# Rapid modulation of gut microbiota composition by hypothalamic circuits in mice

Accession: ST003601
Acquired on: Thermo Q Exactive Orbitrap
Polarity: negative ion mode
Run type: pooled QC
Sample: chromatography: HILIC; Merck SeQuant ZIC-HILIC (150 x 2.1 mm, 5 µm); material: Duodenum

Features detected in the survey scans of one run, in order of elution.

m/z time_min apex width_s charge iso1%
129.0319 26.33 3.5e4 58 - -
224.0413 26.33 3.0e4 35 - -
248.8871 26.38 7.8e4 71 - -
160.8361 26.38 5.8e4 90 - -
139.0049 26.38 4.2e4 22 - -
143.0724 26.38 3.1e4 32 - -
68.0142 26.38 3.0e4 51 - -
154.9973 26.43 7.9e4 195 - -
195.0517 26.43 3.7e4 13 - -
170.8850 26.49 8.2e4 102 - -
91.0210 26.49 5.2e4 42 - -
196.9213 26.49 3.8e4 86 - -
68.9958 26.54 6.9e5 42 - -
124.8924 26.54 9.7e4 176 - -
136.8958 26.54 3.9e4 45 - -
188.8586 26.54 3.9e4 77 - -
159.0674 26.59 3.6e4 55 - -
254.0151 26.65 4.0e4 25 - -
127.8714 26.65 3.7e4 32 - -
68.9958 26.70 6.8e5 10 - -
90.9861 26.70 6.3e4 74 - -
191.8634 26.70 5.1e4 64 - -
316.8744 26.70 4.8e4 32 - -
363.8345 26.70 3.9e4 32 - -
181.9482 26.75 7.5e4 80 - -
312.9286 26.75 3.4e4 32 - -
168.8880 26.81 2.7e5 243 - -
187.8702 26.81 1.1e5 99 - -
92.0107 26.81 8.4e4 64 - -
146.9731 26.81 8.0e4 112 - -
199.8875 26.81 7.8e4 275 - -
286.9506 26.81 7.6e4 144 - -
112.9910 26.81 7.6e4 19 - -
209.9348 26.81 6.7e4 86 - -
61.9899 26.81 6.3e4 13 - -
282.9405 26.81 5.0e4 32 - -
191.9299 26.81 4.1e4 93 - -
149.9923 26.81 4.1e4 48 - -
190.8556 26.81 4.0e4 160 - -
212.8853 26.86 3.8e5 253 - -
